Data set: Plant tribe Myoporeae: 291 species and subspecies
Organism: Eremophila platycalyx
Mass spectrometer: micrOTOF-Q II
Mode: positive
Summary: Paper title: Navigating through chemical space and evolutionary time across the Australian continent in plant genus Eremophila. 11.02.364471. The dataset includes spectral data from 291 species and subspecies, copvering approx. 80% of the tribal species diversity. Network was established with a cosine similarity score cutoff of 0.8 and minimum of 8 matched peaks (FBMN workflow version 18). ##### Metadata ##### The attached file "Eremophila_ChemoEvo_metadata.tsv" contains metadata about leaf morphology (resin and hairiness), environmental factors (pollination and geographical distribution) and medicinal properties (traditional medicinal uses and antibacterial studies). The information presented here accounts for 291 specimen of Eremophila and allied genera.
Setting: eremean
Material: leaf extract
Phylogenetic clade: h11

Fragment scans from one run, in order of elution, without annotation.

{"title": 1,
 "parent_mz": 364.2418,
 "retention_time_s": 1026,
 "MZ": [69.0698, 91.0550, 95.0867, 111.0772, 117.0672, 131.0846, 149.0608, 149.1322, 161.0575, 163.0737, 164.0815, 175.0719, 203.0737, 205.0839, 217.0865, 218.0902, 219.0972, 241.1292, 297.1871, 298.1887, 329.2121, 330.2139, 331.2229, 347.2225, 348.2237],
 "rel_int": [8, 3, 2, 2, 12, 3, 11, 3, 11, 11, 2, 3, 3, 2, 9, 3, 3, 3, 10, 8, 100, 27, 3, 8, 5]}

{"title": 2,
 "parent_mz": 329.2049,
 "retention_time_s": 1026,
 "MZ": [69.0687, 81.0698, 91.0557, 105.0341, 105.0702, 117.0748, 129.0693, 130.0760, 131.0492, 131.0868, 142.0813, 143.0856, 144.0900, 149.0597, 157.0669, 157.1018, 163.0758, 171.0801, 171.1138, 175.0746, 185.0921, 199.1073, 201.1242, 217.0907, 219.1025, 245.1222, 255.1725, 297.1859],
 "rel_int": [100, 15, 21, 9, 17, 12, 19, 11, 26, 21, 11, 20, 15, 40, 15, 16, 53, 26, 11, 10, 12, 10, 9, 9, 24, 10, 17, 17]}

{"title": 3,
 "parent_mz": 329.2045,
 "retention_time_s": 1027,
 "MZ": [69.0692, 81.0710, 91.0532, 95.0859, 105.0341, 105.0698, 117.0702, 129.0680, 130.0771, 131.0497, 131.0860, 142.0788, 143.0859, 144.0919, 145.0613, 149.0599, 157.0643, 163.0762, 171.0780, 171.1150, 172.0847, 175.0774, 218.0918, 219.0999, 228.1490, 245.1179, 255.1745, 297.1833],
 "rel_int": [100, 11, 22, 10, 15, 26, 13, 27, 17, 33, 25, 15, 20, 10, 10, 46, 24, 59, 20, 11, 11, 18, 12, 43, 11, 13, 20, 17]}

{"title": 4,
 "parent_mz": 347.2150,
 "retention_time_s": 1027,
 "MZ": [69.0713, 83.0836, 91.0554, 93.0682, 105.0681, 117.0693, 131.0845, 135.0441, 145.0663, 149.0589, 150.0659, 161.0602, 163.0757, 175.0754, 189.0891, 201.1256, 203.0702, 213.0921, 217.0856, 219.1352, 227.1161, 241.1222, 255.1761, 297.1857, 298.1854, 329.2101, 330.2133, 331.2185],
 "rel_int": [4, 3, 4, 2, 4, 11, 4, 4, 2, 16, 2, 10, 20, 6, 3, 3, 5, 2, 11, 2, 3, 3, 3, 15, 3, 100, 23, 3]}

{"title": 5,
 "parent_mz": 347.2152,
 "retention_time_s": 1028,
 "MZ": [69.0707, 81.0680, 91.0564, 105.0699, 111.0847, 117.0698, 129.0694, 131.0861, 135.0431, 143.0856, 149.0600, 157.0990, 161.0602, 163.0771, 164.0772, 175.0737, 189.0881, 203.0657, 215.1068, 217.0861, 241.1239, 255.1418, 297.1863, 298.1885, 329.2107, 330.2144, 331.2125, 347.2203],
 "rel_int": [6, 6, 3, 3, 3, 17, 3, 6, 4, 3, 13, 3, 10, 18, 3, 5, 3, 5, 3, 11, 4, 3, 12, 3, 100, 20, 4, 14]}

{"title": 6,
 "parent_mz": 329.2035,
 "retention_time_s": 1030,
 "MZ": [69.0699, 105.0312, 105.0682, 117.0678, 119.0786, 129.0753, 131.0499, 131.0809, 143.0851, 144.0896, 145.0649, 145.0999, 149.0603, 158.0708, 159.0915, 163.0759, 171.0787, 175.0731, 177.0955, 185.1003, 197.1525, 199.1055, 218.0932, 219.1022, 220.1060, 245.1289, 255.1740, 297.1853],
 "rel_int": [100, 23, 34, 28, 16, 18, 19, 44, 19, 35, 18, 15, 32, 16, 13, 66, 44, 16, 15, 20, 16, 15, 14, 39, 13, 19, 22, 21]}

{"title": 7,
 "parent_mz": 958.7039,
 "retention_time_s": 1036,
 "MZ": [259.1688, 407.3232, 425.3394, 426.3460, 435.3289, 453.3367, 454.3291, 455.3331, 471.3466, 472.3490, 473.3510, 488.3737, 489.3777],
 "rel_int": [6, 5, 7, 4, 9, 29, 11, 3, 100, 37, 3, 35, 12]}

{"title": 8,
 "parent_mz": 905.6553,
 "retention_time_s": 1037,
 "MZ": [139.1190, 201.1620, 247.1737, 407.3326, 408.3351, 409.3397, 409.3852, 435.3292, 435.3741, 436.3294, 453.3338, 454.3387, 455.3483, 643.3535],
 "rel_int": [3, 3, 4, 41, 12, 8, 4, 5, 7, 4, 100, 33, 9, 3]}

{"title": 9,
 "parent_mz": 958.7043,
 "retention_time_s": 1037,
 "MZ": [269.1760, 407.3293, 408.3343, 409.3391, 425.3462, 426.3415, 435.3297, 453.3371, 454.3302, 455.3335, 470.5312, 471.3504, 471.4873, 472.3534, 473.3547, 473.4598, 488.3749, 489.3720, 902.2620, 905.4482],
 "rel_int": [3, 7, 4, 5, 8, 4, 9, 29, 13, 5, 5, 100, 6, 37, 8, 4, 51, 23, 4, 6]}

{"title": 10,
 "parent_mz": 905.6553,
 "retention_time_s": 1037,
 "MZ": [175.1533, 189.1537, 205.1572, 217.1806, 247.1782, 247.2164, 407.3312, 408.3360, 409.3491, 410.3444, 435.3263, 436.3276, 453.3365, 454.3426, 455.3364, 652.9070],
 "rel_int": [4, 2, 8, 2, 3, 5, 45, 15, 6, 3, 12, 4, 100, 35, 5, 3]}

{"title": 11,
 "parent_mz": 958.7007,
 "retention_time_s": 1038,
 "MZ": [195.2053, 259.1740, 265.1954, 407.3618, 410.3252, 425.3429, 425.4011, 426.3421, 435.3237, 436.3351, 453.3333, 454.3333, 455.3518, 471.3478, 472.3502, 473.3519, 473.4117, 488.3757, 489.3715, 490.4037, 586.7936],
 "rel_int": [3, 3, 3, 4, 4, 9, 3, 5, 5, 5, 29, 15, 4, 100, 20, 3, 4, 58, 18, 4, 3]}

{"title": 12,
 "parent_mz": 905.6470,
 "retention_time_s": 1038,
 "MZ": [73.0995, 137.1577, 149.1329, 177.1264, 191.1774, 203.1811, 204.2315, 205.1617, 207.1984, 247.1761, 273.2313, 389.3397, 407.3268, 407.4735, 408.3279, 409.3441, 410.3452, 417.3162, 435.3268, 436.3344, 452.7922, 453.3368, 453.5529, 454.3420, 455.3436, 881.8907],
 "rel_int": [2, 2, 2, 4, 3, 3, 3, 11, 2, 5, 2, 3, 39, 3, 12, 6, 3, 3, 9, 5, 2, 100, 4, 32, 3, 2]}

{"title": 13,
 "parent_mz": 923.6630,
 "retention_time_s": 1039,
 "MZ": [152.1709, 177.1644, 189.1697, 205.1550, 247.1632, 321.8585, 407.3360, 408.3286, 409.3351, 409.3839, 425.3440, 426.3360, 435.3264, 436.3315, 453.3341, 454.3393, 455.3534, 455.4081, 471.3467, 472.3453, 473.3832],
 "rel_int": [5, 4, 5, 11, 5, 11, 37, 14, 8, 4, 15, 5, 17, 7, 100, 36, 4, 6, 34, 18, 6]}

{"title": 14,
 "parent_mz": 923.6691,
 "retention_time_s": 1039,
 "MZ": [205.1609, 245.1729, 389.3278, 407.3381, 407.4709, 408.3283, 409.3564, 425.3445, 426.3494, 435.3249, 435.4830, 436.3249, 453.3348, 454.3350, 454.4493, 455.3352, 455.3940, 471.3479, 472.3480, 472.4375],
 "rel_int": [9, 9, 5, 40, 7, 12, 10, 12, 6, 18, 5, 9, 100, 35, 7, 8, 5, 45, 22, 9]}

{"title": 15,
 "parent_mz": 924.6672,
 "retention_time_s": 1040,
 "MZ": [116.9808, 205.1561, 247.1609, 326.2769, 407.3315, 407.4194, 408.3390, 409.3401, 410.3383, 417.3481, 425.3369, 426.3426, 435.3261, 453.3361, 454.3371, 455.3429, 456.3351, 471.3477, 472.3568],
 "rel_int": [5, 12, 6, 5, 28, 11, 10, 5, 5, 4, 18, 6, 10, 100, 29, 16, 5, 31, 9]}

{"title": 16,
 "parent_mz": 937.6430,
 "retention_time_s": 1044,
 "MZ": [203.7810, 257.7398, 332.9157, 425.3271, 469.3285, 470.3344, 471.3392],
 "rel_int": [14, 4, 5, 5, 100, 37, 9]}

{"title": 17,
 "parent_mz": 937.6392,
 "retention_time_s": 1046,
 "MZ": [316.9943, 469.3357, 469.4599, 470.3353, 471.3390],
 "rel_int": [3, 100, 9, 39, 17]}

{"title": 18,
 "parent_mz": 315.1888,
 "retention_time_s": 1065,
 "MZ": [67.0544, 68.0584, 79.0526, 81.0700, 107.0869, 109.1004, 110.1054, 139.1548, 161.0912, 173.0922, 174.0685, 189.0908, 199.1053, 205.1328, 207.1056, 208.0982, 229.1209, 231.0983, 233.1091, 245.1159, 315.1913],
 "rel_int": [13, 2, 3, 4, 3, 100, 11, 2, 4, 3, 3, 12, 3, 4, 15, 4, 5, 3, 3, 3, 3]}

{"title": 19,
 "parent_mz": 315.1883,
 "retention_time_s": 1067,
 "MZ": [67.0539, 81.0690, 91.0541, 95.0839, 105.0664, 109.1012, 110.1038, 143.0933, 175.1528, 189.0908, 203.1181, 207.1023, 208.1022, 231.0988, 232.1386, 259.1335, 315.1902],
 "rel_int": [14, 10, 3, 7, 3, 100, 10, 6, 2, 6, 3, 21, 4, 7, 5, 3, 4]}

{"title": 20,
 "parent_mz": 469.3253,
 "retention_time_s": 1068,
 "MZ": [95.0837, 109.1076, 119.0841, 149.0966, 150.1009, 159.1135, 175.1506, 177.1687, 187.1491, 189.1668, 201.1601, 203.1914, 205.1591, 215.1402, 217.1571, 218.1623, 233.1692, 235.1648, 257.2257, 301.2235, 367.2439, 405.3220, 423.3282, 424.3286, 425.3490, 451.3211, 452.3273, 469.3319],
 "rel_int": [8, 15, 8, 53, 17, 8, 15, 13, 15, 14, 19, 16, 12, 14, 26, 8, 8, 10, 8, 9, 8, 16, 10, 8, 7, 15, 13, 100]}

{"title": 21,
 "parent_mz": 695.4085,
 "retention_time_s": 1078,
 "MZ": [171.1233, 217.1299, 219.1042, 229.1144, 229.1476, 257.1176, 271.1310, 281.1679, 297.1782, 298.2104, 313.1855, 315.2025, 316.2059, 316.2658, 327.1996, 328.1818, 329.2710, 331.1998, 333.2077, 345.2070, 346.2109, 347.2249, 363.2270, 364.2191, 642.3820, 645.5014, 677.4069, 678.4040],
 "rel_int": [6, 7, 7, 7, 6, 9, 22, 7, 12, 10, 18, 32, 9, 7, 20, 7, 7, 10, 7, 100, 27, 10, 21, 7, 6, 7, 62, 25]}

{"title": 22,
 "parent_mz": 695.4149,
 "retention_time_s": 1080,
 "MZ": [163.0746, 175.0706, 235.1168, 241.1952, 271.1372, 295.1786, 297.1944, 298.2100, 313.1791, 315.1938, 316.1963, 324.2583, 327.1944, 328.1953, 331.1872, 345.2054, 345.8564, 346.2267, 360.2601, 363.2126, 364.2248, 549.3856, 677.3980, 678.4059, 679.3859],
 "rel_int": [6, 10, 9, 7, 26, 14, 9, 5, 17, 29, 7, 5, 34, 6, 8, 100, 5, 17, 6, 17, 6, 7, 35, 26, 7]}

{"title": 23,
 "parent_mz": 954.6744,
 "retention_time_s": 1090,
 "MZ": [439.3181, 440.3980, 469.3318, 469.5606, 470.3316, 471.3522, 486.3603, 487.3612, 488.3664, 924.0378, 954.6716],
 "rel_int": [10, 4, 77, 4, 33, 9, 100, 32, 5, 5, 5]}

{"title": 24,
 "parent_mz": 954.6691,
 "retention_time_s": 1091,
 "MZ": [439.3962, 469.3316, 470.3391, 471.3301, 486.3586, 487.3601, 487.4314, 488.3854, 954.6582],
 "rel_int": [5, 92, 43, 11, 100, 26, 9, 6, 7]}

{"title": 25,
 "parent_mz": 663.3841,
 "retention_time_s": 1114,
 "MZ": [149.0622, 257.1156, 258.1219, 258.1580, 299.2040, 313.1796, 314.1841, 315.1883, 331.1891, 349.2011, 515.2672, 663.3875],
 "rel_int": [5, 56, 19, 7, 9, 100, 19, 13, 21, 9, 5, 6]}

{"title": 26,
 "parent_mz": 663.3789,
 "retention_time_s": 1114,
 "MZ": [178.1189, 199.1621, 205.0961, 229.1208, 229.1937, 257.1165, 258.1224, 281.1968, 295.1610, 313.1825, 314.1868, 315.1908, 317.2235, 331.1932, 355.8575, 442.8491, 573.4206],
 "rel_int": [5, 6, 5, 5, 4, 52, 14, 4, 4, 100, 22, 15, 4, 22, 6, 4, 4]}

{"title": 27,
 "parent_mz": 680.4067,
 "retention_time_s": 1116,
 "MZ": [176.1111, 255.1490, 257.1163, 258.1178, 303.2202, 313.1775, 314.1827, 315.1813, 317.2054, 331.1924, 615.4723, 627.3435, 645.4151, 646.3798, 647.5205],
 "rel_int": [6, 7, 71, 16, 6, 100, 20, 7, 7, 26, 6, 6, 7, 6, 8]}

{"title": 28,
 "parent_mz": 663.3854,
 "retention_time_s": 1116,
 "MZ": [229.1194, 257.1172, 258.1242, 272.2374, 295.1587, 313.1808, 314.1815, 315.2000, 317.2093, 331.1844, 331.2390, 340.1900, 345.1581, 399.0888],
 "rel_int": [4, 63, 21, 4, 5, 100, 25, 11, 8, 20, 8, 4, 4, 4]}

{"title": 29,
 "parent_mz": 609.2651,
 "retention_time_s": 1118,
 "MZ": [185.1407, 591.3428, 609.2711],
 "rel_int": [5, 6, 100]}

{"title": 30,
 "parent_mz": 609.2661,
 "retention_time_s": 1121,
 "MZ": [591.2556, 609.2689],
 "rel_int": [3, 100]}
